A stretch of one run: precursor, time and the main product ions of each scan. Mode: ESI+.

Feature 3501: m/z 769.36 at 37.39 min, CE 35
[313.31]=2 | [317.26]=5 | [331.19]=100 | [332.25]=4 | [479.23]=74 | [480.21]=5 | [589.33]=6 | [607.33]=30 | [608.41]=2 | [649.36]=7 | [679.27]=1 | [725.43]=2 | [737.16]=2 | [750.68]=1 | [751.43]=3

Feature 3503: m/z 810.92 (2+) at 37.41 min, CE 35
[308.21]=3 | [439.24]=2 | [456.17]=2 | [538.46]=1 | [657.63]=2 | [666.08]=15 | [671.12]=2 | [679.86]=31 | [680.49]=25 | [722.66]=13 | [727.41]=2 | [728.08]=5 | [736.59]=100 | [737.48]=8 | [788.11]=17 | [789.08]=1 | [793.21]=9 | [794.01]=2 | [801.72]=3 | [994.53]=5 | [1065.50]=8 | [1066.58]=4 | [1136.66]=2 | [1164.52]=17 | [1165.55]=10 | [1166.64]=1 | [1221.56]=6 | [1222.54]=4

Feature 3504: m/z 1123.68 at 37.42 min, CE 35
[863.45]=3 | [898.56]=2 | [948.53]=1 | [994.56]=8 | [1037.62]=4 | [1061.65]=1 | [1065.64]=100 | [1066.63]=4 | [1095.63]=3 | [1105.66]=23

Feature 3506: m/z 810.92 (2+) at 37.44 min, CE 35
[308.15]=2 | [439.15]=2 | [456.28]=2 | [533.34]=1 | [538.38]=1 | [666.11]=13 | [671.22]=1 | [679.82]=28 | [680.44]=23 | [722.44]=7 | [723.04]=7 | [727.43]=2 | [728.13]=4 | [736.64]=100 | [788.13]=19 | [788.97]=1 | [793.18]=9 | [794.11]=2 | [801.72]=3 | [994.42]=3 | [995.46]=2 | [1065.43]=7 | [1066.50]=4 | [1164.54]=17 | [1165.53]=9 | [1166.64]=1 | [1221.55]=7 | [1222.59]=4

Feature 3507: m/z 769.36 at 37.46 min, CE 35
[313.23]=2 | [317.18]=4 | [331.22]=100 | [332.25]=4 | [439.22]=2 | [440.19]=3 | [479.19]=69 | [480.27]=5 | [484.26]=1 | [589.36]=6 | [607.33]=29 | [608.50]=2 | [612.24]=1 | [619.21]=1 | [629.30]=1 | [649.38]=9 | [655.44]=1 | [656.27]=1 | [683.34]=1 | [707.23]=5 | [709.33]=2 | [719.19]=1 | [724.71]=2 | [725.45]=6 | [733.55]=1 | [737.20]=5 | [750.83]=4 | [751.46]=8

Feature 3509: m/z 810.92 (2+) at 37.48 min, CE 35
[308.26]=2 | [456.33]=2 | [538.29]=2 | [665.88]=9 | [666.59]=7 | [679.77]=31 | [680.50]=29 | [722.63]=13 | [723.53]=2 | [727.72]=5 | [728.51]=2 | [736.60]=100 | [737.45]=7 | [788.10]=19 | [789.06]=3 | [792.84]=4 | [793.63]=7 | [801.67]=4 | [994.43]=4 | [995.52]=2 | [1065.48]=9 | [1066.53]=3 | [1164.54]=18 | [1165.58]=10 | [1166.56]=2 | [1221.57]=8 | [1222.53]=6 | [1358.55]=2

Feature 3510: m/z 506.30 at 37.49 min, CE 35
[163.10]=8 | [177.21]=100 | [193.03]=4 | [195.09]=75 | [196.07]=8 | [199.12]=6 | [201.26]=4 | [217.02]=8 | [223.10]=6 | [241.05]=23 | [243.21]=5 | [258.89]=35 | [273.17]=11 | [277.10]=17 | [285.32]=7 | [291.17]=30 | [294.36]=6 | [295.08]=42 | [303.17]=7 | [309.20]=26 | [321.16]=11 | [327.18]=20 | [339.30]=5 | [357.03]=26 | [462.16]=8 | [463.33]=4 | [488.21]=17 | [489.17]=9

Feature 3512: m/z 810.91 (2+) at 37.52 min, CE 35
[308.21]=3 | [421.30]=1 | [439.26]=1 | [456.18]=2 | [538.37]=2 | [555.32]=2 | [666.10]=14 | [679.83]=33 | [680.49]=23 | [722.62]=14 | [727.46]=2 | [728.09]=4 | [736.61]=100 | [737.48]=7 | [788.15]=18 | [789.01]=2 | [792.78]=3 | [793.58]=7 | [801.69]=3 | [994.42]=3 | [995.50]=2 | [1065.53]=8 | [1066.49]=4 | [1164.55]=17 | [1165.57]=9 | [1166.67]=1 | [1221.56]=8 | [1222.62]=4

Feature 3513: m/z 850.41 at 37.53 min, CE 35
[405.14]=7 | [423.09]=100 | [642.57]=7 | [652.38]=12 | [653.07]=24 | [670.35]=10 | [670.96]=52 | [688.33]=7 | [693.23]=8 | [709.62]=7 | [759.87]=8 | [761.37]=7 | [780.08]=7 | [785.51]=8 | [786.48]=7 | [788.85]=8 | [790.36]=18 | [801.39]=9 | [802.24]=7 | [803.71]=10 | [805.60]=12 | [806.39]=11 | [817.62]=10 | [818.49]=13 | [820.17]=10 | [831.42]=64 | [832.32]=81 | [833.65]=9

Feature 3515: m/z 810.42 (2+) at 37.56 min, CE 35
[308.21]=2 | [439.28]=2 | [456.19]=2 | [538.29]=2 | [666.08]=15 | [679.84]=33 | [680.53]=26 | [722.61]=13 | [723.45]=2 | [727.39]=2 | [728.02]=4 | [735.98]=2 | [736.59]=100 | [737.46]=7 | [787.97]=12 | [788.58]=9 | [792.83]=3 | [793.60]=8 | [801.38]=2 | [994.45]=4 | [995.51]=2 | [1065.46]=8 | [1066.46]=3 | [1164.57]=19 | [1165.56]=11 | [1166.53]=2 | [1221.59]=8 | [1222.62]=5

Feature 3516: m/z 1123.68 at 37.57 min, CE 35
[863.45]=3 | [898.55]=2 | [948.69]=1 | [994.57]=7 | [1037.64]=4 | [1061.67]=2 | [1065.63]=100 | [1066.63]=3 | [1095.65]=3 | [1105.69]=24

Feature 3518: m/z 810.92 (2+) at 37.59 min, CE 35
[308.25]=2 | [439.21]=1 | [456.28]=3 | [533.39]=1 | [538.33]=2 | [666.09]=14 | [666.93]=3 | [680.06]=52 | [680.90]=5 | [722.63]=12 | [727.75]=5 | [728.57]=2 | [736.59]=100 | [737.47]=8 | [788.12]=18 | [788.93]=2 | [793.23]=8 | [794.06]=2 | [801.67]=3 | [994.45]=4 | [995.53]=2 | [1065.49]=8 | [1066.48]=5 | [1164.57]=19 | [1165.60]=8 | [1166.54]=2 | [1221.56]=6 | [1222.64]=4

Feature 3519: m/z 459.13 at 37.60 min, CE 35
[175.04]=100 | [191.12]=2 | [261.08]=1 | [285.12]=4 | [295.15]=4 | [305.14]=1 | [311.13]=1 | [321.23]=5 | [323.14]=1 | [337.14]=1 | [339.09]=5 | [349.20]=3 | [355.26]=1 | [367.14]=10 | [373.15]=2 | [381.14]=6 | [385.32]=6 | [395.18]=1 | [399.04]=4 | [403.23]=1 | [409.19]=2 | [413.00]=1 | [415.34]=5 | [423.19]=2 | [427.04]=16 | [441.13]=11

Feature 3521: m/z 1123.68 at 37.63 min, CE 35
[863.48]=2 | [898.59]=2 | [948.62]=2 | [994.58]=8 | [1037.64]=4 | [1061.75]=1 | [1065.61]=100 | [1066.63]=3 | [1095.62]=4 | [1105.70]=25 | [1106.66]=1

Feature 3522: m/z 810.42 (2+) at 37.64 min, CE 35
[308.22]=3 | [456.29]=2 | [533.33]=2 | [538.20]=2 | [555.29]=1 | [665.87]=8 | [666.49]=7 | [671.15]=2 | [679.80]=28 | [680.48]=26 | [722.74]=14 | [727.75]=5 | [736.60]=100 | [737.47]=7 | [788.14]=16 | [789.06]=3 | [792.78]=2 | [793.60]=7 | [801.59]=4 | [994.47]=4 | [995.44]=2 | [1065.46]=7 | [1066.47]=4 | [1164.56]=16 | [1165.57]=10 | [1166.66]=2 | [1221.63]=7 | [1222.62]=4

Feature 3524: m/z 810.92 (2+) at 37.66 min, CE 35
[308.29]=4 | [439.28]=3 | [456.29]=3 | [533.34]=3 | [538.25]=3 | [666.08]=25 | [667.06]=3 | [671.13]=2 | [679.88]=54 | [680.49]=39 | [722.74]=26 | [727.77]=9 | [736.40]=100 | [737.00]=80 | [787.85]=16 | [788.54]=18 | [792.62]=3 | [793.28]=13 | [794.00]=7 | [801.67]=6 | [994.46]=5 | [995.51]=4 | [1065.50]=14 | [1066.58]=7 | [1164.52]=27 | [1165.60]=17 | [1221.57]=12 | [1222.60]=8

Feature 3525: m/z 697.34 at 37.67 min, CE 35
[251.15]=1 | [307.25]=1 | [469.25]=100 | [535.39]=1

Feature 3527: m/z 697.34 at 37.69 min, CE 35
[251.17]=1 | [469.23]=100 | [535.33]=1

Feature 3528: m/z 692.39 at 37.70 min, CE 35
[390.32]=25 | [407.45]=19 | [459.49]=15 | [477.28]=22 | [487.65]=17 | [505.20]=18 | [509.26]=24 | [511.17]=20 | [514.46]=16 | [516.36]=21 | [529.11]=22 | [531.16]=17 | [552.27]=27 | [572.55]=15 | [610.87]=20 | [625.92]=16 | [630.25]=15 | [642.00]=17 | [646.19]=33 | [648.47]=47 | [649.35]=39 | [656.50]=16 | [659.27]=15 | [663.53]=25 | [664.30]=40 | [668.49]=22 | [674.34]=100 | [675.39]=54

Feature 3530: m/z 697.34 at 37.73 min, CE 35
[251.24]=1 | [307.25]=1 | [469.23]=100 | [470.34]=1 | [535.40]=1

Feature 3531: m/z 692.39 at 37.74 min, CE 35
[463.21]=47 | [465.31]=44 | [466.53]=87 | [477.29]=31 | [495.33]=33 | [511.43]=60 | [513.42]=39 | [515.18]=73 | [516.24]=52 | [520.35]=42 | [529.61]=45 | [531.47]=52 | [535.24]=52 | [547.18]=49 | [552.45]=45 | [576.32]=31 | [580.21]=32 | [623.06]=34 | [631.63]=67 | [632.43]=51 | [648.37]=93 | [652.71]=38 | [668.66]=40 | [673.71]=48 | [674.37]=68 | [675.36]=100 | [676.92]=34 | [678.32]=31

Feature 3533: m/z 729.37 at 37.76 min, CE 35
[283.28]=2 | [339.25]=1 | [469.25]=83 | [470.30]=1 | [501.27]=100 | [502.34]=2 | [549.43]=1 | [567.41]=3 | [683.40]=1 | [697.48]=3 | [711.39]=3

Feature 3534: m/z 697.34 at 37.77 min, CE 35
[251.24]=1 | [307.25]=1 | [469.23]=100 | [535.28]=2 | [679.44]=1

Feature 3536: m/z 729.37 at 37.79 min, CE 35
[283.23]=2 | [339.18]=1 | [469.25]=76 | [470.25]=1 | [501.25]=100 | [502.26]=2 | [567.32]=3 | [639.38]=1 | [683.39]=1 | [697.35]=2 | [711.44]=4

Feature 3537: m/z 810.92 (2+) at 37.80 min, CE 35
[308.18]=3 | [439.28]=2 | [456.18]=2 | [533.38]=2 | [538.36]=2 | [666.06]=14 | [666.93]=2 | [679.81]=32 | [680.49]=27 | [722.60]=14 | [727.77]=5 | [728.43]=2 | [736.61]=100 | [737.45]=7 | [788.11]=20 | [788.97]=2 | [792.77]=3 | [793.56]=8 | [801.67]=4 | [994.49]=4 | [995.50]=2 | [1065.47]=9 | [1066.54]=5 | [1164.55]=17 | [1165.57]=11 | [1166.47]=2 | [1221.56]=7 | [1222.58]=5

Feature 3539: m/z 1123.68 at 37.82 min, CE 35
[863.50]=2 | [898.57]=2 | [948.63]=1 | [994.60]=7 | [1037.66]=4 | [1061.69]=2 | [1065.61]=100 | [1066.70]=4 | [1095.61]=4 | [1105.68]=24

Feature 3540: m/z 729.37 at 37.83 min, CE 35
[283.26]=2 | [339.24]=1 | [469.24]=78 | [470.29]=2 | [501.25]=100 | [502.32]=2 | [567.40]=3 | [639.39]=1 | [657.45]=2 | [683.36]=3 | [685.30]=1 | [697.31]=2 | [710.31]=1 | [711.31]=7

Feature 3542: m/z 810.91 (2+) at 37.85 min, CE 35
[308.22]=2 | [439.26]=1 | [456.20]=2 | [533.42]=2 | [538.26]=2 | [665.84]=10 | [666.53]=7 | [680.07]=55 | [681.06]=4 | [722.60]=15 | [727.43]=2 | [728.05]=4 | [736.60]=100 | [737.47]=6 | [780.28]=2 | [787.98]=14 | [788.58]=8 | [792.98]=4 | [793.68]=6 | [801.64]=3 | [994.44]=5 | [995.39]=2 | [1065.49]=8 | [1066.54]=4 | [1164.55]=18 | [1165.55]=9 | [1221.58]=8 | [1222.65]=5

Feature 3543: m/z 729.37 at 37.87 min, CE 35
[283.26]=2 | [455.25]=1 | [469.25]=77 | [470.38]=2 | [485.30]=2 | [497.23]=1 | [501.26]=100 | [502.44]=1 | [549.50]=1 | [567.41]=3 | [581.41]=2 | [639.32]=3 | [657.37]=2 | [683.29]=5 | [684.49]=1 | [685.34]=2 | [697.40]=2 | [710.55]=2 | [711.34]=12

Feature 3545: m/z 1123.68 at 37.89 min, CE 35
[863.42]=2 | [898.54]=2 | [948.63]=1 | [994.59]=8 | [1037.62]=4 | [1061.65]=1 | [1065.63]=100 | [1066.67]=3 | [1095.72]=3 | [1105.65]=25

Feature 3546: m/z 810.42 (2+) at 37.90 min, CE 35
[308.16]=2 | [439.30]=2 | [456.29]=2 | [555.35]=1 | [666.13]=13 | [671.50]=1 | [680.05]=50 | [681.02]=4 | [722.48]=7 | [723.20]=6 | [727.45]=2 | [728.11]=4 | [736.56]=100 | [737.47]=7 | [787.92]=10 | [788.61]=7 | [793.23]=8 | [794.14]=3 | [801.62]=3 | [994.42]=4 | [995.53]=2 | [1065.49]=8 | [1066.51]=4 | [1164.53]=17 | [1165.57]=9 | [1166.60]=2 | [1221.57]=7 | [1222.56]=4

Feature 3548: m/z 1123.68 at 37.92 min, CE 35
[863.59]=3 | [898.53]=2 | [948.72]=1 | [994.59]=7 | [1037.63]=4 | [1061.77]=2 | [1065.64]=100 | [1066.62]=3 | [1095.67]=4 | [1105.67]=25

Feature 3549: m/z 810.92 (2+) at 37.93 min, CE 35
[308.28]=4 | [439.31]=3 | [456.35]=4 | [533.33]=4 | [626.34]=2 | [657.54]=3 | [665.86]=14 | [666.51]=11 | [680.03]=82 | [680.95]=7 | [682.43]=2 | [722.60]=22 | [727.68]=5 | [736.37]=100 | [737.02]=72 | [787.87]=17 | [788.53]=16 | [793.13]=15 | [794.08]=4 | [801.67]=7 | [994.49]=6 | [1065.53]=11 | [1066.55]=5 | [1164.52]=29 | [1165.60]=15 | [1166.55]=3 | [1221.60]=11 | [1222.63]=7

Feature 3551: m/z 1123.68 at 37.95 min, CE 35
[863.46]=3 | [898.57]=2 | [948.62]=1 | [994.57]=8 | [1037.62]=4 | [1061.71]=2 | [1065.59]=100 | [1066.63]=2 | [1095.66]=4 | [1105.68]=25

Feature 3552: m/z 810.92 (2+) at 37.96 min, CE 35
[308.19]=5 | [439.23]=4 | [456.20]=4 | [555.29]=3 | [665.90]=16 | [666.52]=11 | [671.24]=3 | [679.85]=60 | [680.49]=40 | [722.37]=15 | [723.05]=12 | [727.67]=10 | [728.50]=3 | [736.31]=100 | [736.96]=88 | [787.90]=18 | [788.53]=17 | [793.16]=14 | [793.93]=5 | [801.67]=7 | [994.49]=7 | [995.57]=3 | [1065.53]=15 | [1066.52]=7 | [1164.52]=33 | [1165.55]=17 | [1221.57]=13 | [1222.62]=8

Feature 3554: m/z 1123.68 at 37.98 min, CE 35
[863.48]=3 | [898.60]=2 | [948.69]=1 | [994.59]=7 | [1037.67]=4 | [1061.69]=2 | [1065.62]=100 | [1066.62]=2 | [1095.64]=4 | [1105.65]=24

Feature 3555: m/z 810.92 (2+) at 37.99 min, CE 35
[308.23]=4 | [439.20]=2 | [456.20]=3 | [533.24]=2 | [538.29]=3 | [555.35]=2 | [666.10]=25 | [667.00]=2 | [671.24]=2 | [680.11]=86 | [722.64]=22 | [727.72]=7 | [736.36]=100 | [737.01]=74 | [788.09]=29 | [788.98]=3 | [792.74]=4 | [793.54]=10 | [801.65]=6 | [994.43]=6 | [995.45]=3 | [1065.52]=11 | [1066.53]=6 | [1164.54]=29 | [1165.56]=14 | [1166.63]=3 | [1221.55]=10 | [1222.64]=7

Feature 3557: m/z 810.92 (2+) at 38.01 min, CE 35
[308.22]=4 | [456.18]=3 | [555.25]=2 | [665.90]=13 | [666.60]=11 | [671.14]=2 | [679.83]=47 | [680.46]=42 | [722.61]=20 | [723.45]=3 | [727.34]=2 | [728.00]=7 | [736.39]=100 | [737.01]=67 | [788.13]=28 | [792.81]=7 | [793.64]=11 | [801.67]=6 | [994.50]=5 | [995.49]=3 | [1065.53]=11 | [1066.53]=6 | [1164.53]=28 | [1165.57]=15 | [1166.71]=3 | [1221.52]=12 | [1222.55]=7 | [1358.63]=2

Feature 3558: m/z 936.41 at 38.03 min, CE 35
[276.79]=4 | [405.04]=8 | [423.11]=100 | [634.74]=15 | [652.76]=15 | [670.84]=35 | [773.56]=5 | [774.45]=6 | [783.77]=4 | [789.33]=5 | [791.56]=6 | [831.47]=9 | [832.51]=15 | [845.83]=7 | [857.29]=5 | [861.43]=6 | [863.11]=16 | [874.63]=5 | [876.47]=8 | [887.70]=7 | [889.41]=6 | [892.37]=8 | [900.57]=14 | [901.29]=5 | [904.14]=8 | [908.27]=11 | [917.49]=10 | [918.33]=26

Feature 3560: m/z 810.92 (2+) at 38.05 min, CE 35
[308.26]=2 | [456.28]=2 | [533.27]=2 | [538.36]=2 | [626.28]=2 | [666.07]=15 | [671.03]=2 | [680.06]=51 | [680.91]=4 | [722.59]=16 | [727.30]=2 | [728.08]=5 | [736.59]=100 | [737.49]=7 | [780.35]=2 | [788.14]=20 | [789.01]=2 | [792.75]=3 | [793.58]=8 | [801.68]=3 | [994.44]=4 | [995.56]=2 | [1065.54]=8 | [1066.54]=3 | [1164.53]=18 | [1165.57]=10 | [1221.56]=8 | [1222.63]=5

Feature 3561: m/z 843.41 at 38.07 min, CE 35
[347.25]=2 | [405.27]=2 | [453.24]=10 | [469.25]=8 | [615.30]=100 | [616.43]=3 | [631.26]=58 | [632.43]=2 | [681.37]=16 | [797.36]=1 | [799.04]=1 | [815.41]=1 | [825.44]=3

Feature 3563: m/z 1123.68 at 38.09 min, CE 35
[863.52]=2 | [898.63]=2 | [948.58]=2 | [994.59]=8 | [1037.65]=4 | [1061.68]=2 | [1065.62]=100 | [1066.68]=2 | [1095.66]=4 | [1105.67]=25

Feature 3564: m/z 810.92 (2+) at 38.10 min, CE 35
[308.15]=3 | [421.23]=2 | [439.28]=2 | [456.28]=2 | [538.32]=2 | [555.32]=2 | [666.12]=16 | [679.84]=28 | [680.46]=25 | [722.37]=7 | [723.05]=7 | [727.37]=2 | [728.04]=3 | [736.60]=100 | [737.47]=7 | [788.13]=17 | [789.00]=2 | [792.75]=3 | [793.60]=7 | [801.77]=3 | [994.45]=4 | [995.49]=2 | [1065.54]=8 | [1066.53]=4 | [1164.57]=17 | [1165.57]=9 | [1221.58]=7 | [1222.61]=5

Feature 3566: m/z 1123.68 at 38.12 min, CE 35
[863.45]=3 | [898.57]=2 | [948.74]=1 | [994.63]=7 | [1037.61]=4 | [1061.66]=2 | [1065.63]=100 | [1066.66]=3 | [1095.66]=4 | [1105.68]=24

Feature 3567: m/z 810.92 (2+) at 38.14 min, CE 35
[308.33]=5 | [439.07]=4 | [538.30]=3 | [665.88]=15 | [666.52]=13 | [671.57]=3 | [680.06]=88 | [680.99]=9 | [722.46]=11 | [723.06]=10 | [727.43]=4 | [728.08]=7 | [736.38]=100 | [736.98]=74 | [787.85]=17 | [788.53]=14 | [793.22]=14 | [794.13]=5 | [801.66]=4 | [994.49]=6 | [995.53]=3 | [1065.50]=12 | [1066.50]=6 | [1164.52]=29 | [1165.58]=17 | [1166.62]=3 | [1221.61]=13 | [1222.67]=7

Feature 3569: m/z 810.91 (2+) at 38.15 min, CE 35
[308.20]=2 | [439.19]=2 | [456.30]=2 | [533.51]=2 | [666.07]=14 | [679.86]=31 | [680.51]=26 | [722.62]=14 | [723.41]=2 | [727.69]=4 | [736.59]=100 | [737.45]=8 | [780.23]=1 | [788.10]=19 | [788.96]=2 | [792.76]=3 | [793.56]=8 | [801.64]=4 | [994.45]=4 | [995.49]=2 | [1065.49]=7 | [1066.61]=3 | [1164.52]=16 | [1165.53]=8 | [1166.58]=2 | [1221.58]=7 | [1222.61]=3 | [1358.66]=2

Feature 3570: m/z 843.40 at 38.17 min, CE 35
[347.19]=2 | [405.26]=3 | [453.30]=10 | [469.28]=10 | [615.32]=100 | [616.35]=4 | [631.30]=90 | [632.32]=2 | [681.34]=21 | [825.36]=2

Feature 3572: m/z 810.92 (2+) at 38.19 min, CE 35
[308.20]=4 | [439.25]=2 | [456.30]=3 | [538.32]=3 | [666.12]=25 | [671.43]=4 | [680.08]=82 | [680.97]=7 | [722.42]=11 | [723.05]=13 | [727.40]=3 | [728.04]=7 | [736.39]=100 | [737.02]=73 | [787.87]=20 | [788.55]=18 | [793.28]=13 | [794.07]=6 | [801.63]=5 | [994.44]=7 | [995.45]=3 | [1065.51]=12 | [1066.56]=5 | [1164.50]=31 | [1165.50]=16 | [1166.67]=4 | [1221.55]=11 | [1222.58]=7

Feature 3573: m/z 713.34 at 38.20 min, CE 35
[301.16]=14 | [373.12]=16 | [385.21]=28 | [395.24]=14 | [429.19]=17 | [443.29]=17 | [457.24]=14 | [467.22]=14 | [469.27]=56 | [485.27]=61 | [499.22]=17 | [513.26]=20 | [527.49]=24 | [528.31]=47 | [541.27]=33 | [555.28]=13 | [569.33]=38 | [583.36]=33 | [597.32]=17 | [611.38]=70 | [612.27]=67 | [625.42]=17 | [641.39]=15 | [651.34]=15 | [653.42]=38 | [667.33]=39 | [695.29]=100 | [696.33]=14

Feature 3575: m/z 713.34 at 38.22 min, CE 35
[301.10]=19 | [373.17]=19 | [385.28]=41 | [395.18]=14 | [429.21]=19 | [433.30]=18 | [443.25]=15 | [457.22]=19 | [469.23]=80 | [479.33]=15 | [485.25]=65 | [499.24]=27 | [513.38]=22 | [527.43]=25 | [528.25]=56 | [541.32]=46 | [555.30]=22 | [569.29]=51 | [583.35]=40 | [597.37]=16 | [611.33]=92 | [612.32]=88 | [625.27]=19 | [651.38]=20 | [653.34]=54 | [667.38]=43 | [695.32]=100 | [696.30]=15

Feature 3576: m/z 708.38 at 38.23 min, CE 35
[361.31]=11 | [408.37]=14 | [464.13]=16 | [465.56]=21 | [466.44]=16 | [469.31]=23 | [481.45]=20 | [482.34]=20 | [499.15]=19 | [509.28]=21 | [510.39]=20 | [528.49]=18 | [532.40]=17 | [537.23]=12 | [545.88]=16 | [546.75]=12 | [568.25]=18 | [617.51]=18 | [624.97]=15 | [662.84]=14 | [664.41]=100 | [665.36]=22 | [680.74]=29 | [686.77]=19 | [689.64]=25 | [690.46]=74 | [691.54]=29 | [708.30]=28

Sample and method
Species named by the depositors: Eucommia ulmoides
MS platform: LTQ-FT (Thermo Fisher Scientific)
This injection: isolate: KDRI2022_SE33_EU0001; tissue: leaf; organism: Eucommia ulmoides
Dataset: Eucommia ulmoides leaf metabolite analysis
